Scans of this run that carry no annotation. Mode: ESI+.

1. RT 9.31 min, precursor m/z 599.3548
No.  ProductMz  Relative intensity [%]
1  404.178  32
2  403.189  73
3  386.172  58
4  359.158  29
5  234.995  59
6  226.158  30
7  216.981  100
8  204.895  30
9  198.973  48
10  144.964  43

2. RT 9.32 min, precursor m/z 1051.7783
No.  ProductMz  Relative intensity [%]
1  697.229  7
2  540.418  8
3  539.402  13
4  538.393  56
5  537.393  100
6  492.361  6
7  473.198  6
8  252.993  6
9  232.930  6
10  219.005  6

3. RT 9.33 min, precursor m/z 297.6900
No.  ProductMz  Relative intensity [%]
1  250.927  78
2  235.926  50
3  225.153  48
4  214.912  96
5  186.918  100
6  170.928  76
7  160.918  48
8  158.929  83
9  144.964  73
10  85.990  55

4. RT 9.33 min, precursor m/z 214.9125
No.  ProductMz  Relative intensity [%]
1  192.921  48
2  160.923  58
3  158.927  100
4  155.054  45
5  145.057  42
6  138.936  41
7  133.935  48
8  112.921  46
9  110.974  48
10  58.951  51

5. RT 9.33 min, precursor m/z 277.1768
No.  ProductMz  Relative intensity [%]
1  240.995  49
2  218.914  48
3  214.912  63
4  186.934  49
5  174.907  49
6  172.899  47
7  158.928  67
8  149.026  51
9  140.917  100
10  112.921  50

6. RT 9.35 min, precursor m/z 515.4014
No.  ProductMz  Relative intensity [%]
1  506.810  38
2  406.258  49
3  404.795  42
4  328.202  42
5  232.928  59
6  232.885  45
7  214.918  100
8  158.926  40
9  143.018  65
10  102.095  51

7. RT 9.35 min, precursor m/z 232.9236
No.  ProductMz  Relative intensity [%]
1  218.887  41
2  194.950  41
3  185.882  37
4  176.942  47
5  166.965  38
6  158.928  85
7  158.887  33
8  147.996  38
9  140.918  100
10  84.957  43

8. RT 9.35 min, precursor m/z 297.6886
No.  ProductMz  Relative intensity [%]
1  261.941  41
2  245.898  41
3  234.993  53
4  218.990  42
5  216.983  57
6  214.922  73
7  186.921  100
8  162.976  68
9  158.926  57
10  144.965  63

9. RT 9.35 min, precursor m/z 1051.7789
No.  ProductMz  Relative intensity [%]
1  1023.037  9
2  539.391  20
3  538.392  33
4  537.391  100
5  537.312  10
6  425.784  10
7  385.904  9
8  214.923  7
9  186.947  8
10  114.102  7

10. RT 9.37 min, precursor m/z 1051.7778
No.  ProductMz  Relative intensity [%]
1  959.151  20
2  935.779  14
3  842.525  11
4  539.387  13
5  538.396  74
6  538.199  12
7  537.394  100
8  510.423  12
9  327.996  10
10  227.939  11

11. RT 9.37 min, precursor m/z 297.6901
No.  ProductMz  Relative intensity [%]
1  248.866  28
2  232.940  31
3  214.918  41
4  176.942  28
5  158.927  82
6  144.962  44
7  141.083  29
8  140.919  100
9  128.990  29
10  126.951  44

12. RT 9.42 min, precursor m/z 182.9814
No.  ProductMz  Relative intensity [%]
1  178.917  41
2  167.918  55
3  118.945  49
4  116.972  39
5  108.052  36
6  101.951  39
7  100.933  100
8  98.935  33
9  98.895  38
10  97.968  33

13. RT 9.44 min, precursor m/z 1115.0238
No.  ProductMz  Relative intensity [%]
1  938.948  12
2  863.727  16
3  294.123  12
4  196.032  51
5  196.008  13
6  195.040  24
7  194.035  100
8  191.996  12
9  166.862  12
10  118.968  13

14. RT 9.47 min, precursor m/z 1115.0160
No.  ProductMz  Relative intensity [%]
1  198.031  15
2  196.032  61
3  195.033  26
4  194.073  15
5  194.034  100
6  193.926  16
7  192.025  16
8  118.960  17
9  106.961  15
10  50.938  16

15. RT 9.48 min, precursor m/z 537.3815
No.  ProductMz  Relative intensity [%]
1  430.256  86
2  423.279  100
3  421.810  92
4  377.845  92
5  377.250  98
6  330.984  98
7  306.871  88
8  271.160  86
9  201.126  86
10  174.134  95

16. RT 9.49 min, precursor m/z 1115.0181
No.  ProductMz  Relative intensity [%]
1  863.119  14
2  841.093  13
3  817.781  12
4  204.039  11
5  196.034  66
6  195.041  12
7  194.036  100
8  176.993  14
9  103.960  14
10  88.872  13

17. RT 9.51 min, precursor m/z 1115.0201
No.  ProductMz  Relative intensity [%]
1  964.510  11
2  905.985  9
3  880.077  8
4  614.673  11
5  196.035  64
6  195.038  17
7  194.034  100
8  192.030  9
9  177.030  7
10  171.872  8

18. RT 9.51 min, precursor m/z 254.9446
No.  ProductMz  Relative intensity [%]
1  195.909  40
2  193.899  43
3  191.795  37
4  183.915  100
5  178.915  38
6  172.925  37
7  168.923  36
8  160.903  41
9  134.941  46
10  101.887  39

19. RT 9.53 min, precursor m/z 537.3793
No.  ProductMz  Relative intensity [%]
1  537.376  100
2  493.275  52
3  459.287  52
4  454.030  51
5  408.098  65
6  407.724  45
7  396.771  42
8  367.284  46
9  250.917  43
10  149.131  46

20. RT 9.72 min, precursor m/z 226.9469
No.  ProductMz  Relative intensity [%]
1  211.116  43
2  210.119  31
3  168.927  30
4  167.910  32
5  165.948  32
6  145.931  40
7  141.956  49
8  128.938  30
9  101.949  100
10  100.933  35

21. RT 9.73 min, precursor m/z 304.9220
No.  ProductMz  Relative intensity [%]
1  264.897  40
2  263.899  100
3  245.885  40
4  241.904  43
5  239.874  39
6  237.885  71
7  229.885  38
8  228.890  44
9  228.854  41
10  145.102  57

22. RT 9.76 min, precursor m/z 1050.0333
No.  ProductMz  Relative intensity [%]
1  1025.898  56
2  943.987  40
3  933.516  39
4  832.756  55
5  717.113  49
6  716.687  44
7  537.410  55
8  367.704  47
9  129.053  100
10  128.065  48

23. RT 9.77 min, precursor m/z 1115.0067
No.  ProductMz  Relative intensity [%]
1  896.932  10
2  851.516  12
3  794.583  9
4  196.032  25
5  194.036  100
6  175.806  12
7  172.985  10
8  171.007  10
9  161.985  8
10  60.937  10

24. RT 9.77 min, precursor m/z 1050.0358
No.  ProductMz  Relative intensity [%]
1  1028.929  46
2  1005.985  34
3  973.699  45
4  907.832  32
5  830.253  29
6  746.630  29
7  653.684  37
8  566.938  31
9  130.059  42
10  129.051  100

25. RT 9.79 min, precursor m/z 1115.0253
No.  ProductMz  Relative intensity [%]
1  928.215  19
2  197.079  30
3  196.033  84
4  194.065  21
5  194.034  100
6  192.023  19
7  184.203  27
8  176.022  21
9  172.938  26
10  111.943  22

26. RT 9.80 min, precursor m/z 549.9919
No.  ProductMz  Relative intensity [%]
1  547.148  50
2  488.773  45
3  461.354  47
4  434.337  46
5  416.330  45
6  371.788  63
7  342.242  49
8  298.877  50
9  133.978  53
10  115.965  100

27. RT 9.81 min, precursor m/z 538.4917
No.  ProductMz  Relative intensity [%]
1  454.938  89
2  448.293  80
3  409.833  75
4  408.311  79
5  387.818  77
6  346.994  80
7  346.818  90
8  184.160  85
9  170.975  74
10  139.022  100

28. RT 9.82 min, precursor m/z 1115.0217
No.  ProductMz  Relative intensity [%]
1  976.328  19
2  547.366  23
3  465.428  15
4  197.063  16
5  196.029  23
6  194.035  100
7  135.082  18
8  95.890  23
9  69.982  17
10  50.006  15

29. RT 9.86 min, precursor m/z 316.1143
No.  ProductMz  Relative intensity [%]
1  286.065  58
2  260.055  78
3  249.837  52
4  195.106  61
5  189.040  50
6  162.886  58
7  154.022  100
8  123.080  68
9  105.077  57
10  91.055  53

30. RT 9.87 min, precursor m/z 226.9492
No.  ProductMz  Relative intensity [%]
1  175.980  47
2  166.968  59
3  162.901  59
4  145.962  49
5  145.923  54
6  126.968  52
7  106.061  54
8  104.956  74
9  100.934  100
10  97.965  54

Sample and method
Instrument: maXis
Sample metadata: run type: standard; extract: methanol; dose: 10 µM
Dataset: NIH Pharmacologically Active Library
MassIVE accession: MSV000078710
